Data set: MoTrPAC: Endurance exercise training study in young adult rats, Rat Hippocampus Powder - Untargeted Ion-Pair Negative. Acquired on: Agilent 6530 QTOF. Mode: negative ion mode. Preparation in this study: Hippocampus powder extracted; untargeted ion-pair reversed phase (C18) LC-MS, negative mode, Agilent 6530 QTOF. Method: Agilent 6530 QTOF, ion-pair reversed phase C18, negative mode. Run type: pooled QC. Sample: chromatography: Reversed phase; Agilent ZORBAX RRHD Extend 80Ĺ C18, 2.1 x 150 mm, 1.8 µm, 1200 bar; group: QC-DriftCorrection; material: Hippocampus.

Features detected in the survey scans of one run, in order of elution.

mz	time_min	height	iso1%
652.917	0.20	9.9e2	-
550.895	0.23	9.7e2	-
310.203	0.30	2.3e3	-
236.971	0.33	9.6e2	-
534.918	0.38	1.2e3	-
698.927	0.40	1.0e3	-
550.884	0.43	1.1e3	-
214.180	0.48	1.0e3	-
614.920	0.48	9.6e2	-
692.915	0.50	1.0e3	-
632.887	0.50	9.9e2	-
734.900	0.50	9.8e2	-
618.917	0.60	9.6e2	-
634.926	0.68	1.0e3	-
558.968	0.73	1.4e3	-
574.957	0.73	1.0e3	-
616.929	0.73	9.9e2	-
674.947	0.88	1.1e3	-
622.969	0.90	9.5e2	-
940.000	0.98	1.6e3	-
726.987	1.00	3.7e3	-
826.977	1.00	3.2e3	-
744.974	1.00	3.0e3	-
381.006	1.02	4.5e3	-
283.029	1.02	4.5e3	-
660.963	1.02	3.8e3	-
469.030	1.02	3.5e3	-
1000.910	1.02	2.9e3	-
562.985	1.02	2.9e3	-
551.032	1.02	2.8e3	-
496.957	1.02	2.8e3	-
1010.965	1.02	2.7e3	-
578.959	1.02	2.4e3	-
992.989	1.02	2.4e3	-
902.933	1.02	2.4e3	-
858.924	1.02	2.4e3	-
830.986	1.02	2.2e3	-
938.919	1.03	4.0e3	-
1118.896	1.03	3.8e3	-
863.940	1.03	3.7e3	-
954.895	1.03	3.3e3	-
676.937	1.03	3.2e3	-
1074.990	1.03	1.6e3	-
692.910	1.03	1.6e3	-
790.888	1.03	1.3e3	-
381.021	1.10	3.9e3	-
1116.935	1.10	3.7e3	-
201.035	1.10	3.7e3	-
1132.918	1.10	3.7e3	-
283.041	1.10	3.6e3	-
1121.897	1.12	4.7e3	-
1108.858	1.12	4.6e3	-
452.939	1.12	4.5e3	-
1016.931	1.12	4.5e3	-
634.927	1.12	4.4e3	-
844.863	1.12	4.4e3	-
1195.916	1.12	4.3e3	-
1064.930	1.12	4.3e3	-
1080.899	1.12	4.1e3	-
1164.404	1.12	4.0e3	51
1115.413	1.12	3.9e3	112
1180.889	1.12	3.6e3	-
1123.406	1.12	3.5e3	130
1178.883	1.12	3.4e3	-
928.870	1.12	3.2e3	-
1091.011	1.12	3.2e3	-
1106.423	1.12	3.1e3	108
967.940	1.12	3.0e3	-
1114.415	1.12	2.9e3	-
1155.418	1.12	2.9e3	-
950.894	1.12	2.4e3	-
881.022	1.12	2.1e3	-
1198.420	1.12	2.0e3	-
956.007	1.12	1.8e3	-
1009.937	1.13	3.6e3	-
1040.083	1.13	3.2e3	-
602.978	1.13	3.2e3	-
1066.423	1.13	2.9e3	-
1074.411	1.13	2.8e3	62
1099.936	1.13	2.7e3	-
1000.944	1.13	2.6e3	-
354.959	1.13	2.4e3	-
1179.379	1.13	2.3e3	226
1049.447	1.13	2.2e3	123
551.055	1.13	2.0e3	-
830.023	1.13	1.9e3	-
715.055	1.13	1.8e3	-
945.980	1.15	2.4e3	-
325.126	1.22	3.6e3	-
316.117	1.22	1.9e3	-
278.981	1.23	3.2e3	-
669.094	1.23	3.1e3	-
528.106	1.23	2.6e3	-
794.236	1.23	1.1e3	-
271.004	1.25	3.6e3	-
126.005	1.25	3.5e3	-
792.241	1.25	3.3e3	-
794.108	1.25	2.8e3	-
778.134	1.25	2.4e3	-
537.006	1.25	1.6e3	-
1099.220	1.25	1.4e3	-
884.159	1.27	3.4e3	-
508.124	1.27	2.4e3	-
596.162	1.27	2.0e3	-
364.093	1.27	1.9e3	-
459.140	1.27	1.7e3	-
374.037	1.28	4.3e3	-
851.231	1.28	2.4e3	-
727.235	1.28	1.7e3	-
432.131	1.28	1.1e3	-
669.204	1.28	9.5e2	-
601.202	1.30	4.5e3	-
726.216	1.30	3.7e3	-
466.124	1.30	2.5e3	-
664.304	1.30	1.6e3	-
988.356	1.30	1.3e3	-
533.144	1.30	1.2e3	-
538.270	1.31	1.9e3	-
901.326	1.31	1.5e3	-
1075.395	1.31	1.4e3	-
869.395	1.31	1.3e3	-
795.283	1.31	1.2e3	-
1051.063	1.31	1.2e3	-
1047.547	1.33	4.4e3	46
1073.396	1.33	4.2e3	-
407.203	1.33	2.6e3	-
669.339	1.33	1.8e3	-
686.237	1.33	1.4e3	-
1173.062	1.33	1.3e3	-
670.265	1.33	1.2e3	-
776.307	1.33	1.1e3	-
857.458	1.35	4.4e3	-
1079.449	1.35	2.3e3	-
283.113	1.35	1.4e3	-
634.232	1.35	1.4e3	-
1057.418	1.35	1.3e3	41
664.212	1.35	1.3e3	-
539.197	1.35	1.2e3	-
561.226	1.35	1.0e3	-
801.337	1.35	1.0e3	-
452.138	1.36	2.5e3	-
796.283	1.36	1.7e3	-
790.230	1.36	1.1e3	-
575.267	1.38	3.9e3	-
716.286	1.40	4.6e3	-
307.073	1.40	4.4e3	-
768.280	1.40	3.5e3	-
899.348	1.40	3.0e3	-
857.304	1.40	2.9e3	-
78.960	1.41	4.5e3	-
637.213	1.41	4.1e3	-
867.254	1.41	3.5e3	-
448.093	1.41	3.2e3	-
909.301	1.41	3.0e3	-
1008.273	1.41	2.9e3	34
1050.320	1.41	2.6e3	-
720.183	1.41	2.2e3	-
684.188	1.41	2.2e3	-
861.203	1.41	2.0e3	-
242.081	1.41	1.9e3	-
543.169	1.41	1.9e3	-
1092.364	1.41	1.2e3	-
879.283	1.41	1.0e3	71
820.275	1.41	9.9e2	-
877.203	1.43	4.5e3	34
778.232	1.43	4.3e3	42
1018.221	1.43	3.7e3	33
919.250	1.43	3.3e3	33
422.051	1.43	3.2e3	-
835.158	1.43	3.1e3	-
617.149	1.43	2.7e3	-
982.995	1.43	2.6e3	27
553.119	1.43	2.6e3	-
889.235	1.43	2.5e3	39
1030.252	1.43	2.0e3	52
857.137	1.43	1.9e3	-
1191.333	1.43	1.8e3	-
748.215	1.43	1.7e3	-
716.120	1.43	1.4e3	-
961.297	1.43	1.3e3	-
931.283	1.43	1.2e3	-
412.102	1.43	1.1e3	-
434.084	1.43	1.0e3	-
1060.269	1.45	3.5e3	-
899.187	1.45	3.1e3	-
1040.204	1.45	2.6e3	-
758.166	1.45	2.4e3	-
1181.223	1.45	2.1e3	40
774.137	1.45	2.1e3	-
998.159	1.45	2.0e3	-
1082.251	1.45	2.0e3	-
915.157	1.45	1.9e3	-
506.144	1.45	1.8e3	-
1159.242	1.45	1.5e3	-
873.105	1.45	1.5e3	-
988.206	1.45	1.4e3	-
957.972	1.45	1.2e3	-
1117.193	1.45	1.2e3	-
937.141	1.45	1.1e3	-
800.214	1.45	1.1e3	-
